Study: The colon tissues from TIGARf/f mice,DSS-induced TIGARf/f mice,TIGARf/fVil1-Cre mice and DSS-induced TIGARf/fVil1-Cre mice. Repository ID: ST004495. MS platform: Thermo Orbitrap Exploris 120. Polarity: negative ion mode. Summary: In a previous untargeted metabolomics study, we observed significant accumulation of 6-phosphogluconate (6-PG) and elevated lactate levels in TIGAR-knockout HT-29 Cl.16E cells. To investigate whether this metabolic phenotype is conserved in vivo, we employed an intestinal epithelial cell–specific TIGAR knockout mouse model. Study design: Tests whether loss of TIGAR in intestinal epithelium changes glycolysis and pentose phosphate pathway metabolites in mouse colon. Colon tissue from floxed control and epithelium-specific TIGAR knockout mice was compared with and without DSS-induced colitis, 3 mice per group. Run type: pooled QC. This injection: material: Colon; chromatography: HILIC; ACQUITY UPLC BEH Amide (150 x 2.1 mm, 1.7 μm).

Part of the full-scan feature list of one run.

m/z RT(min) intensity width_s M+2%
370.0161 5.82 1.6e5 2 -
204.0778 5.82 2.7e5 7 -
156.9909 5.83 8.1e5 13 -
278.0881 5.83 4.4e5 3 -
325.0889 5.83 2.6e5 7 -
275.0319 5.83 2.4e5 2 -
167.8776 5.83 2.2e5 22 -
119.0170 5.83 4.8e5 10 -
221.0307 5.83 3.0e5 6 -
210.0383 5.84 5.4e5 2 -
143.9914 5.84 5.7e5 2 -
218.0064 5.84 2.0e5 14 -
162.9399 5.85 1.8e5 12 -
143.9915 5.87 6.6e5 4 -
103.0401 5.88 1.6e5 3 -
112.9856 5.88 1.2e6 2 -
154.9474 5.88 2.3e5 14 -
132.8679 5.88 1.8e5 6 -
87.0088 5.89 4.5e5 11 -
119.9761 5.89 4.0e5 3 -
118.9926 5.89 2.2e5 12 -
319.0946 5.89 7.7e5 2 5
322.0691 5.89 6.0e5 2 -
112.9856 5.90 1.2e6 2 -
120.0316 5.90 3.5e5 5 -
172.9579 5.91 2.4e5 14 -
232.9247 5.92 1.6e5 13 -
132.0302 5.93 2.2e5 2 -
93.0207 5.93 2.2e5 8 -
112.9856 5.94 9.3e5 4 -
360.0709 5.95 1.9e5 2 -
127.0018 5.95 2.7e5 1 -
119.9470 5.96 1.7e5 11 -
181.0289 5.97 4.6e5 2 -
120.0316 5.98 3.5e5 2 -
127.0019 5.98 2.5e5 2 -
495.1699 5.98 2.4e5 4 11
132.8679 5.99 2.1e5 7 -
72.9931 5.99 1.5e5 10 -
134.8652 5.99 1.5e5 13 -
112.9856 6.00 8.8e5 3 -
111.0200 6.01 1.9e5 9 -
139.0514 6.01 1.7e5 2 -
116.9286 6.01 1.5e5 4 -
498.3545 6.02 6.3e5 1 -
470.3235 6.02 3.2e5 1 -
442.2915 6.02 1.8e5 1 -
119.0170 6.02 1.1e6 6 -
87.0087 6.02 8.1e5 3 -
89.0244 6.02 6.9e5 8 -
320.9974 6.03 3.6e5 2 -
116.0354 6.03 2.6e5 1 -
194.9887 6.03 2.1e5 1 -
472.0037 6.03 7.4e5 7 -
545.0148 6.03 6.6e5 6 -
381.0087 6.03 5.2e5 8 -
82.0033 6.03 1.6e5 1 -
198.0384 6.03 1.5e5 1 -
656.9963 6.04 1.1e6 6 -
463.0121 6.04 8.7e5 7 -
973.0277 6.04 8.3e5 4 -
402.9995 6.04 7.9e5 7 -
554.0072 6.04 7.5e5 7 -
509.0218 6.04 7.4e5 5 -
627.0184 6.04 6.7e5 6 -
636.0101 6.04 6.6e5 7 -
427.0182 6.04 5.2e5 6 -
895.0174 6.04 4.8e5 6 -
977.0205 6.04 4.0e5 1 -
283.0283 6.04 2.5e5 1 -
932.0265 6.04 8.6e5 3 -
1014.0287 6.04 8.2e5 3 -
813.0148 6.04 6.6e5 6 -
196.9944 6.04 5.6e5 4 -
620.0234 6.04 4.5e5 3 -
709.0209 6.04 4.4e5 5 -
444.9843 6.04 3.7e5 6 -
740.0027 6.04 3.2e5 4 -
99.0064 6.04 2.9e5 2 -
961.5482 6.05 1.3e6 3 -
97.6724 6.05 5.6e5 3 -
879.5464 6.05 5.4e5 3 -
608.9907 6.05 4.0e5 6 -
1043.5517 6.05 1.3e6 3 -
838.0430 6.05 8.8e5 2 -
70.4492 6.05 7.2e5 3 -
891.0252 6.05 5.9e5 4 -
79.5607 6.05 5.9e5 3 -
990.0220 6.05 5.0e5 3 -
526.9875 6.05 4.9e5 5 -
106.7839 6.05 4.8e5 3 -
470.0545 6.05 4.5e5 3 -
838.5440 6.05 4.2e5 2 -
96.7574 6.05 3.8e5 3 -
591.0247 6.05 3.3e5 4 -
306.0173 6.05 2.6e5 3 -
920.5483 6.06 1.1e6 2 -
88.5608 6.06 1.1e6 2 -
173.0567 6.06 9.1e5 2 -
783.0253 6.06 8.9e5 3 -
288.0078 6.06 5.2e5 2 -
954.0393 6.06 3.9e5 2 -
76.2562 6.06 3.8e5 2 -
949.5224 6.06 3.7e5 2 -
93.0207 6.06 3.4e5 11 -
117.2584 6.06 2.8e5 2 -
1014.5316 6.06 5.3e5 3 -
127.9966 6.06 4.8e5 4 -
932.5286 6.06 4.6e5 3 -
552.0635 6.06 4.5e5 4 -
607.5559 6.06 4.5e5 4 -
1031.0254 6.06 3.8e5 2 -
616.0205 6.06 3.4e5 3 -
867.0185 6.06 2.5e5 4 -
973.5302 6.07 6.1e5 3 -
1003.0510 6.07 5.8e5 3 -
908.0170 6.07 3.7e5 3 -
947.0325 6.07 3.1e5 3 -
534.0166 6.07 2.9e5 4 -
242.0434 6.07 7.1e5 3 -
865.0280 6.07 4.8e5 3 -
362.9810 6.07 4.7e5 7 -
891.5270 6.07 4.2e5 4 -
738.9996 6.08 1.3e6 6 -
574.9931 6.08 9.1e5 6 -
410.9871 6.08 6.1e5 6 -
116.9725 6.08 5.0e5 10 -
986.0128 6.08 4.9e5 4 -
280.9787 6.08 3.9e5 7 -
203.0742 6.08 3.1e5 2 -
370.0106 6.08 2.2e5 2 -
492.9900 6.08 6.3e5 5 -
949.0219 6.08 4.7e5 3 -
718.0118 6.08 3.8e5 7 -
732.0158 6.08 3.6e5 2 -
485.0027 6.09 1.2e6 7 -
320.9972 6.09 2.9e5 5 -
641.0905 6.09 2.6e5 388 -
447.0342 6.09 2.0e5 3 -
299.0062 6.09 8.4e5 12 -
345.0151 6.09 5.9e5 7 -
650.0117 6.09 3.3e5 2 -
822.0055 6.09 3.2e5 2 -
791.0257 6.09 1.8e5 1 -
926.9664 6.10 1.5e5 1 -
120.0316 6.10 4.4e5 9 -
657.9995 6.10 2.0e5 3 -
128.0353 6.10 1.6e5 1 -
918.9792 6.10 1.6e5 3 -
198.9755 6.10 1.5e5 3 -
590.9677 6.10 1.5e5 12 -
225.9945 6.11 8.1e5 7 -
495.3803 6.11 2.2e5 4 -
222.0299 6.11 1.7e5 3 -
390.0003 6.12 8.8e5 7 -
235.9737 6.12 7.4e5 6 -
307.9977 6.12 6.7e5 7 -
194.9886 6.12 1.9e5 4 -
182.0571 6.12 1.9e5 3 -
303.0339 6.12 1.7e5 3 -
836.9767 6.12 1.6e5 5 -
467.3490 6.12 1.5e5 4 -
672.9707 6.13 1.7e5 8 -
234.9758 6.14 2.6e5 19 -
323.0445 6.14 1.4e5 3 -
498.3546 6.14 6.7e5 4 -
112.9856 6.15 7.8e5 7 -
470.3234 6.15 4.0e5 4 -
442.2916 6.15 2.2e5 3 -
249.1495 6.15 2.0e5 4 -
83.0251 6.15 2.0e5 78 -
637.4418 6.15 5.0e5 2 -
204.0779 6.15 2.6e5 3 -
156.9908 6.17 2.8e5 20 -
409.3108 6.18 9.2e5 12 5
524.3578 6.18 7.7e5 2 -
119.9470 6.19 1.7e5 3 -
102.0561 6.20 2.1e5 2 -
116.9725 6.21 2.2e5 2 -
411.2733 6.23 1.9e5 2 -
143.9915 6.27 6.2e5 8 -
232.9247 6.27 2.0e5 16 -
119.9470 6.27 1.9e5 8 -
116.9286 6.30 2.7e5 7 -
89.0244 6.31 4.4e5 3 -
116.9725 6.31 2.1e5 5 -
158.9391 6.32 2.2e5 24 -
89.0244 6.32 4.1e5 2 -
597.3869 6.33 6.8e5 2 8
218.0064 6.33 2.1e5 20 -
241.0119 6.34 6.5e5 3 -
303.0327 6.35 3.4e5 2 -
132.8679 6.35 2.1e5 29 -
119.9470 6.36 2.2e5 5 -
116.9286 6.38 3.3e5 5 -
695.5075 6.38 1.8e5 3 -
416.0523 6.38 1.7e5 2 -
119.0170 6.38 3.3e5 5 -
334.0497 6.38 2.3e5 2 -
194.9059 6.38 2.0e5 5 -
134.8652 6.38 1.6e5 32 -
170.0435 6.39 1.1e6 2 -
246.0296 6.39 2.9e5 2 -
199.0700 6.39 2.7e5 2 -
105.0193 6.39 1.5e5 1 -
112.9858 6.39 8.9e5 2 -
172.9579 6.39 3.9e5 42 -
116.9286 6.39 3.4e5 2 -
154.9474 6.40 3.7e5 43 -
112.9856 6.40 9.2e5 6 -
146.0823 6.41 1.0e6 2 -
220.1191 6.41 4.7e5 2 -
321.0828 6.41 3.2e5 2 -
498.3548 6.41 2.2e5 5 -
118.9926 6.41 2.1e5 27 -
241.0919 6.41 8.3e5 3 -
469.3394 6.41 7.8e5 2 5
173.0180 6.41 5.9e5 4 -
119.0170 6.41 4.0e5 3 -
197.0292 6.41 2.4e5 3 -
87.0088 6.41 2.2e5 5 -
444.2188 6.41 1.8e5 2 -
89.0244 6.42 9.2e5 3 -
291.1675 6.42 6.8e5 2 -
105.0194 6.42 5.2e5 3 -
265.1031 6.42 2.7e5 3 -
187.1088 6.42 2.2e5 2 -
422.2365 6.42 2.1e5 2 -
459.2206 6.42 1.8e5 2 -
209.1547 6.42 1.5e5 5 -
553.3067 6.42 1.5e5 2 -
299.0876 6.42 9.5e5 3 7
112.0516 6.42 8.0e5 1 -
261.1317 6.42 6.7e5 2 -
101.0244 6.42 4.0e5 3 -
120.0316 6.42 3.8e5 18 -
163.0248 6.42 3.7e5 3 -
785.4095 6.42 3.6e5 1 -
75.0088 6.42 3.3e5 3 -
72.9931 6.42 2.7e5 4 -
128.0354 6.42 1.7e5 3 -
71.0139 6.42 1.6e5 3 -
213.0171 6.43 6.6e5 3 -
392.2006 6.43 5.3e5 1 -
545.2526 6.43 4.8e5 2 -
523.2706 6.43 4.4e5 2 -
654.3400 6.43 4.3e5 2 -
676.3218 6.43 3.8e5 2 -
414.1834 6.43 2.4e5 2 -
698.3042 6.43 2.1e5 2 -
567.2348 6.43 2.1e5 3 -
807.3917 6.43 1.9e5 2 -
359.0992 6.43 1.8e5 3 -
430.1462 6.43 1.6e5 2 -
204.0779 6.43 2.2e5 6 -
201.1245 6.43 1.9e5 2 -
112.0517 6.44 7.6e5 2 -
452.1388 6.44 3.9e5 3 6
288.0515 6.44 3.6e5 3 -
290.0882 6.44 2.9e5 2 -
396.2176 6.44 2.1e5 114 -
589.2166 6.44 5.0e5 3 -
605.1902 6.44 2.6e5 3 -
742.2678 6.44 1.8e5 2 -
112.9859 6.45 8.1e5 1 -
188.0208 6.45 2.2e5 5 -
365.1162 6.45 2.1e5 4 -
518.1679 6.45 1.6e5 2 -
398.1232 6.45 2.0e5 6 -
425.1230 6.45 1.7e5 6 -
119.9470 6.46 1.8e5 2 -
120.0316 6.47 3.5e5 13 -
223.0200 6.50 2.8e5 24 -
241.0119 6.51 3.9e5 3 -
305.0231 6.51 3.6e5 22 -
371.2183 6.51 1.9e5 2 -
387.0256 6.52 2.1e5 16 -
143.9915 6.52 4.7e5 5 -
299.0062 6.53 2.4e5 23 -
116.9725 6.53 1.7e5 23 -
290.0881 6.55 2.6e5 2 -
173.0931 6.55 1.6e5 5 -
74.0248 6.56 4.9e5 5 -
203.0285 6.58 5.5e5 11 -
143.9915 6.58 4.4e5 1 -
118.0510 6.58 1.0e6 12 -
200.0540 6.58 3.0e5 9 -
116.9286 6.60 3.1e5 12 -
118.9926 6.61 1.8e5 4 -
143.9915 6.63 4.2e5 3 -
174.0408 6.64 1.7e5 2 -
143.9915 6.65 4.2e5 2 -
132.8679 6.65 1.5e5 11 -
315.0808 6.69 2.2e5 17 -
194.9059 6.70 2.5e5 22 -
150.0422 6.70 2.2e5 37 -
207.0635 6.70 1.5e5 18 -
156.0278 6.71 4.2e5 7 -
232.0139 6.71 2.7e5 6 -
102.0561 6.72 1.8e5 2 -
116.9286 6.72 3.3e5 9 -
112.9856 6.73 7.1e5 5 -
119.0170 6.73 2.9e5 4 -
119.9470 6.73 2.2e5 20 -
88.0404 6.74 2.4e5 18 -
165.0193 6.79 7.1e5 3 -
121.0295 6.79 4.0e5 3 -
143.9915 6.79 4.0e5 2 -
119.9470 6.81 1.5e5 2 -
228.0642 6.81 5.2e5 3 -
546.2530 6.82 4.6e5 2 5
210.0537 6.82 3.7e5 4 -
152.0023 6.82 2.3e5 3 -
124.0074 6.82 2.3e5 3 -
217.9741 6.82 1.6e5 3 -
134.8947 6.82 1.6e5 21 -
480.1228 6.84 2.1e5 2 -
286.1021 6.84 2.4e5 2 -
167.0437 6.85 2.4e5 5 -
169.8777 6.85 1.8e5 72 -
414.0933 6.85 1.7e5 3 -
204.0779 6.85 4.4e5 17 -
152.9959 6.85 3.7e5 2 -
292.0724 6.85 3.4e5 3 -
171.0065 6.85 3.1e5 3 -
671.1965 6.85 2.3e5 3 -
428.1089 6.85 2.2e5 2 -
203.1037 6.85 1.6e5 3 -
112.0517 6.85 1.5e5 22 -
165.0406 6.85 1.5e5 4 -
224.0235 6.85 1.5e5 2 -
302.1011 6.86 1.0e6 2 -
655.2228 6.86 8.7e5 2 -
74.0248 6.86 7.4e5 3 -
89.0244 6.86 5.4e5 13 -
257.0433 6.86 4.7e5 2 -
168.0431 6.86 3.9e5 2 -
105.0194 6.86 3.8e5 3 -
916.3702 6.86 3.7e5 2 -
833.2974 6.86 3.2e5 2 -
135.0299 6.86 2.9e5 3 -
243.0774 6.86 2.6e5 2 -
737.2258 6.86 2.1e5 3 -
195.0511 6.86 1.8e5 3 -
556.2046 6.86 1.6e5 2 -
185.0568 6.86 1.6e5 3 -
331.1276 6.86 1.4e5 3 -
109.0408 6.86 9.4e5 2 -
659.2676 6.86 9.3e5 2 -
112.9857 6.86 9.0e5 7 -
912.3259 6.86 4.7e5 2 -
164.0387 6.86 3.9e5 3 -
120.0316 6.86 3.9e5 23 -
741.2709 6.86 3.5e5 3 -
103.0037 6.86 3.2e5 3 -
78.9593 6.86 2.3e5 2 -
167.8776 6.86 2.2e5 72 -
78.9578 6.86 2.1e5 2 -
576.1944 6.86 2.0e5 3 -
293.1759 6.86 1.5e5 4 -
223.0726 6.86 1.4e5 5 -
75.0088 6.87 2.8e5 3 -
146.0594 6.87 2.6e5 3 -
84.0455 6.87 2.3e5 2 -
161.0456 6.87 2.3e5 5 -
118.9926 6.87 2.3e5 19 -
101.0721 6.87 2.1e5 3 -
202.0788 6.87 1.0e6 3 -
214.0487 6.87 7.5e5 2 -
484.1675 6.87 2.4e5 3 -
203.0870 6.87 1.8e5 3 -
93.0207 6.88 2.3e5 27 -
355.1594 6.88 2.3e5 2 -
272.0864 6.88 2.5e5 2 -
84.9907 6.88 1.8e5 31 -
329.0870 6.89 2.2e5 5 -
227.0650 6.89 1.2e6 10 -
85.0043 6.89 8.2e5 3 -
116.0718 6.89 1.6e5 3 -
117.0193 6.90 2.8e5 3 -
395.1156 6.90 1.4e5 4 -
303.0511 6.90 1.8e5 7 -
203.0205 6.90 2.1e5 7 -
118.0226 6.91 2.7e5 1 -
101.0244 6.91 8.2e5 1 -
101.0244 6.92 1.0e6 3 -
145.0143 6.92 8.0e5 3 4
104.0353 6.92 4.7e5 1 -
89.0244 6.92 3.5e5 3 -
74.0248 6.93 4.1e5 2 -
285.0704 6.93 4.0e5 2 -
201.9969 6.93 1.2e6 2 -
85.0043 6.93 6.7e5 3 -
257.0279 6.93 2.6e5 2 -
307.0524 6.93 2.0e5 2 -
221.0043 6.94 1.8e5 3 -
134.8947 6.94 1.6e5 4 -
272.0864 6.95 2.2e5 5 -
87.0087 6.96 3.1e5 1 -
101.0244 6.98 5.2e5 3 -
